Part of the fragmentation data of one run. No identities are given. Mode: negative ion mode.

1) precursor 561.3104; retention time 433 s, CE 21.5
71.045|7.4%
71.050|13.7%
71.053|6.6%
100.932|4.5%
115.920|9.1%
158.974|35.8%
163.033|100.0%
222.805|4.9%
516.100|4.8%

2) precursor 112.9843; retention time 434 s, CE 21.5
68.994|100.0%
112.984|8.6%

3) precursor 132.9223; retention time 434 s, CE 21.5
100.932|9.7%
115.919|100.0%
116.920|4.0%
132.922|19.4%

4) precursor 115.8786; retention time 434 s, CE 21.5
69.433|10.2%
69.437|18.2%
99.924|100.0%
115.879|6.2%

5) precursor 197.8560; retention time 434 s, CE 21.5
97.930|3.6%
99.925|3.3%
154.920|2.5%
197.856|100.0%

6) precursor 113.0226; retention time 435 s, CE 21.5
68.994|100.0%

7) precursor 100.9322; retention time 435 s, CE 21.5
83.929|0.6%
100.932|100.0%

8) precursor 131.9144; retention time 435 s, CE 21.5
99.924|7.0%
100.932|5.8%
115.919|100.0%

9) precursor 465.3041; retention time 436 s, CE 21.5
163.033|1.0%
218.250|0.8%
389.067|0.9%
389.129|0.8%
465.304|100.0%

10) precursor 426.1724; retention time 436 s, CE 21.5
99.924|75.7%
100.932|19.6%
115.919|31.2%
144.922|43.0%
369.032|12.4%
381.174|100.0%

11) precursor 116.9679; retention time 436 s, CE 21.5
99.924|100.0%
100.925|16.8%
116.970|6.2%

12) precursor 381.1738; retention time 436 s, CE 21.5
71.046|6.8%
71.051|5.1%
71.054|4.4%
87.994|2.2%
116.927|5.0%
167.010|2.0%
169.963|2.3%
185.079|2.0%
190.960|2.4%
314.391|2.0%
381.174|100.0%

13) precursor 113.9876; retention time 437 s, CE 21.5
68.994|100.0%
69.998|85.1%
97.930|54.8%
113.988|15.6%

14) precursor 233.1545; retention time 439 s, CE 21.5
70.054|2.7%
70.058|5.5%
83.049|1.1%
188.942|1.3%
209.798|0.9%
233.154|100.0%

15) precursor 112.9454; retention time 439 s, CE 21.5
68.994|100.0%

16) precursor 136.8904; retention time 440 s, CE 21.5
79.990|1.0%
93.033|9.5%
136.891|100.0%

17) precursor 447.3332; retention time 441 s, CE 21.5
70.706|100.0%
70.710|37.1%
77.226|22.9%
97.264|21.4%
155.452|27.1%
167.611|20.3%
172.881|22.8%
221.509|21.2%
325.045|20.9%

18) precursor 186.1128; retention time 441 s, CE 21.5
55.016|4.7%
83.865|5.3%
99.924|7.1%
125.096|64.4%
127.889|6.6%
142.897|12.8%
150.888|4.4%
158.892|14.3%
186.113|100.0%

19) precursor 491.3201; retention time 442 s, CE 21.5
68.058|0.9%
96.959|1.1%
193.926|3.7%
243.803|1.2%
298.865|2.4%
341.861|1.3%
491.320|100.0%

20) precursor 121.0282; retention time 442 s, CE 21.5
71.073|10.9%
74.054|2.5%
84.979|2.7%
94.028|3.5%
100.924|3.0%
102.121|3.4%
121.028|100.0%

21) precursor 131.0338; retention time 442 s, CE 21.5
85.065|4.0%
87.044|15.5%
98.938|4.5%
99.924|33.0%
113.925|100.0%
131.034|11.0%

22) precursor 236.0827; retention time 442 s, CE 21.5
87.924|16.1%
88.099|10.1%
91.930|20.3%
103.919|44.1%
112.985|9.5%
114.139|8.4%
145.930|18.0%
146.937|9.5%
174.008|22.2%
176.025|57.2%
178.040|100.0%
199.849|14.2%
211.915|11.5%
234.134|11.3%
236.084|21.4%

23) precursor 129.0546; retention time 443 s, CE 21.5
58.080|14.9%
70.936|40.2%
70.940|39.9%
77.871|15.8%
84.937|23.6%
84.983|40.4%
85.028|36.6%
97.929|26.1%
99.925|100.0%
101.023|19.0%
129.054|27.5%

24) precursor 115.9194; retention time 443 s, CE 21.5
99.924|11.3%
115.919|100.0%

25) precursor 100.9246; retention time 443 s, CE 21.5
99.924|26.5%
100.902|0.6%
100.925|22.9%
100.932|100.0%
100.966|0.7%

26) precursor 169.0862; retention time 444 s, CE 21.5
62.006|5.3%
69.957|48.4%
71.049|9.4%
97.064|10.6%
125.059|13.1%
125.096|100.0%
169.086|42.7%

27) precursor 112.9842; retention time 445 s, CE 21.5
68.994|100.0%
112.984|9.9%

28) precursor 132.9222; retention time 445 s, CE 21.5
100.932|10.1%
115.919|100.0%
116.920|5.0%
132.922|19.0%

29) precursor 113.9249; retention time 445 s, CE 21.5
68.994|24.0%
69.998|19.1%
71.071|2.2%
97.930|12.4%
113.925|100.0%

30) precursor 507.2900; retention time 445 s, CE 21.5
78.984|3.5%
131.060|3.5%
157.076|3.3%
179.028|48.3%
187.087|8.5%
195.023|28.2%
251.050|5.4%
255.233|74.2%
269.059|8.7%
507.290|100.0%

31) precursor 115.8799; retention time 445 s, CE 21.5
70.031|13.5%
99.924|100.0%
115.882|4.6%

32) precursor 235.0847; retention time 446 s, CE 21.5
90.932|59.8%
102.932|46.4%
103.919|71.1%
127.987|31.5%
128.984|58.5%
145.016|78.1%
146.958|100.0%
156.953|35.3%
199.851|55.5%

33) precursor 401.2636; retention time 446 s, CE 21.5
147.055|5.4%
155.000|2.0%
162.024|3.5%
163.032|27.2%
199.850|3.8%
283.781|15.5%
356.161|2.9%
373.267|17.5%
401.263|100.0%

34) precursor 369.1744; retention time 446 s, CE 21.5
108.866|2.7%
116.927|4.1%
157.141|2.3%
175.120|2.7%
233.165|7.8%
295.182|12.5%
313.043|2.7%
320.922|2.8%
369.173|100.0%

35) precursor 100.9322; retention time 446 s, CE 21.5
99.924|23.0%
100.901|0.8%
100.925|18.4%
100.932|100.0%
100.966|0.7%

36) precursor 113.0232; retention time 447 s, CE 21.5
68.994|100.0%

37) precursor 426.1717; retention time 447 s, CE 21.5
65.027|5.7%
99.924|60.6%
100.932|11.1%
103.979|5.4%
115.920|28.3%
144.922|34.2%
172.219|5.6%
381.174|100.0%

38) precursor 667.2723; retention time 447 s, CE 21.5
59.959|5.8%
80.064|5.6%
100.932|19.5%
115.919|43.3%
158.974|100.0%
308.742|6.4%
416.687|6.3%
483.881|6.3%

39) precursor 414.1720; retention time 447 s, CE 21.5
52.994|13.5%
71.045|39.3%
71.051|25.2%
71.054|17.7%
96.966|12.5%
99.924|55.0%
100.932|28.1%
115.919|29.0%
144.922|40.3%
194.015|35.7%
230.822|11.8%
328.257|13.6%
369.173|100.0%
386.272|14.1%
393.693|12.1%

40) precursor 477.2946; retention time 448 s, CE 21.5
163.033|100.0%
477.296|4.1%

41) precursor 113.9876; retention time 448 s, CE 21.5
68.994|100.0%
69.998|85.2%
97.930|44.4%
113.988|17.2%

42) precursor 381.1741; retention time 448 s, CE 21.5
70.015|1.7%
116.927|6.3%
119.137|1.3%
140.080|1.4%
381.174|100.0%

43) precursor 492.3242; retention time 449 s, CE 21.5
149.937|1.9%
193.926|5.3%
298.864|3.1%
329.117|1.6%
492.324|100.0%

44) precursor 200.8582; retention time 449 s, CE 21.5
99.924|8.1%
200.858|100.0%

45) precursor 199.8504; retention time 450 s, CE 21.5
99.924|10.4%
155.107|0.7%
155.891|0.7%
199.850|100.0%

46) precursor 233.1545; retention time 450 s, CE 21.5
83.049|1.5%
96.078|0.9%
152.916|0.8%
209.053|0.9%
233.154|100.0%

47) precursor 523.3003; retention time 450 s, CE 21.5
159.015|4.4%
163.033|100.0%
174.842|5.6%
327.921|4.4%
467.879|5.5%
477.295|12.2%

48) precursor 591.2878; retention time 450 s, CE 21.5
68.994|12.5%
112.984|100.0%

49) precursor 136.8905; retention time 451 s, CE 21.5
93.033|8.2%
136.891|100.0%

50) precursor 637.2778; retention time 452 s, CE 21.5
100.932|24.3%
115.919|47.2%
158.975|100.0%
163.032|4.4%

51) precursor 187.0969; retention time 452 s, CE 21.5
58.031|2.0%
59.012|2.7%
99.924|2.7%
113.925|3.2%
115.919|3.2%
125.059|2.6%
125.096|47.7%
142.897|6.7%
143.898|7.5%
158.892|14.2%
159.893|20.1%
169.086|2.5%
187.097|100.0%

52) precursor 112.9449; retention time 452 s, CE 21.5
68.994|100.0%

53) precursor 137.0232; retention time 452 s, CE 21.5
93.033|100.0%
108.020|11.9%
114.136|9.4%
137.024|86.4%

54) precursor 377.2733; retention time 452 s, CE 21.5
258.938|1.9%
260.766|2.0%
315.745|2.4%
377.273|100.0%

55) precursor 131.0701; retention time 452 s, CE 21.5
85.064|4.4%
87.044|10.9%
98.938|5.1%
99.924|28.8%
113.925|100.0%
131.070|11.1%

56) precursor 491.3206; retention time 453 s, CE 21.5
52.002|0.6%
65.001|0.6%
80.924|0.6%
96.959|1.1%
96.966|0.6%
124.151|0.7%
163.033|3.4%
193.926|2.7%
298.865|1.8%
315.676|0.7%
491.320|100.0%

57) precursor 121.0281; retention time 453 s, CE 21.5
71.069|5.5%
71.073|8.9%
94.028|6.4%
121.028|100.0%

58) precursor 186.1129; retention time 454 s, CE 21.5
51.021|5.5%
99.924|4.7%
125.096|68.5%
142.897|11.0%
158.892|17.7%
186.113|100.0%

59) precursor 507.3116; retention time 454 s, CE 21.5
179.028|41.9%
187.087|7.1%
195.023|23.2%
251.048|4.5%
255.206|4.8%
255.233|100.0%
269.060|8.7%
489.300|8.6%

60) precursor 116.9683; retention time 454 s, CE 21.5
99.924|100.0%
100.924|14.9%

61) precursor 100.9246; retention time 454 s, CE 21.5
99.924|26.9%
100.902|0.8%
100.925|22.0%
100.932|100.0%
100.967|0.7%

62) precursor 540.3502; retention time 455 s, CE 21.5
53.921|3.3%
55.006|2.9%
60.040|5.6%
61.987|9.2%
78.984|4.1%
93.961|3.1%
121.092|3.7%
131.060|4.4%
179.027|32.2%
187.089|6.0%
195.022|16.2%
210.755|3.4%
269.061|6.5%
288.293|60.1%
375.946|4.0%
540.349|100.0%

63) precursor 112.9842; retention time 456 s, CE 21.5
68.994|100.0%
112.984|9.4%

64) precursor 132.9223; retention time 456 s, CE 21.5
100.932|9.9%
115.919|100.0%
116.919|4.4%
132.922|19.3%

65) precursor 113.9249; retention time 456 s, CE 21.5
68.994|24.3%
69.998|19.3%
71.071|2.2%
97.930|11.4%
113.925|100.0%

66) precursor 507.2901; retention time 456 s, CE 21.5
179.027|36.2%
195.023|11.6%
227.875|4.7%
255.233|100.0%
269.062|9.3%
331.192|8.9%
420.202|4.2%
489.302|18.1%

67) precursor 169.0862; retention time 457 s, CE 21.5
70.022|9.9%
70.026|50.6%
71.049|11.9%
78.943|5.4%
80.916|5.6%
97.064|11.0%
125.060|10.2%
125.096|100.0%
169.086|52.3%

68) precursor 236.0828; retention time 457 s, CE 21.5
65.899|11.6%
91.930|31.6%
103.919|54.9%
107.924|22.9%
143.961|11.4%
145.930|14.4%
146.937|12.7%
174.009|25.9%
176.024|90.4%
178.040|100.0%
187.958|15.5%
190.926|21.0%
236.083|30.8%

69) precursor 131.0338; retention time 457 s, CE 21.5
69.957|5.6%
69.961|14.3%
85.064|6.5%
87.044|12.9%
98.938|5.6%
99.924|25.9%
113.925|100.0%
131.034|6.0%

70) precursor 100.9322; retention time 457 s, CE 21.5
99.924|20.3%
100.902|0.7%
100.925|18.2%
100.932|100.0%
100.966|0.8%

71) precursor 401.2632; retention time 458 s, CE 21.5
147.055|4.9%
162.026|2.5%
163.033|24.5%
199.851|1.5%
283.781|5.4%
355.233|1.3%
373.268|18.6%
401.263|100.0%

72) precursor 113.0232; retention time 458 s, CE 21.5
68.994|100.0%

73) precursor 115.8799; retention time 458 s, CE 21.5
99.924|100.0%
115.880|6.5%

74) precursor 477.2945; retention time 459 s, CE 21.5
163.033|100.0%
477.294|4.2%

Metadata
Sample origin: Solanum lycopersicum
Instrument: Thermo Q Exactive Plus Orbitrap
Study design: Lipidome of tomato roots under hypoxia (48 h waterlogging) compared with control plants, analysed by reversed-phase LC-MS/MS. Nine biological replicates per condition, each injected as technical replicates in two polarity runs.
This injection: treatment: control (no waterlogging); strain: Moneymaker; material: roots; method: C30 reversed phase, negative mode; extract: isopropanol/chloroform/methanol lipid extraction
Title: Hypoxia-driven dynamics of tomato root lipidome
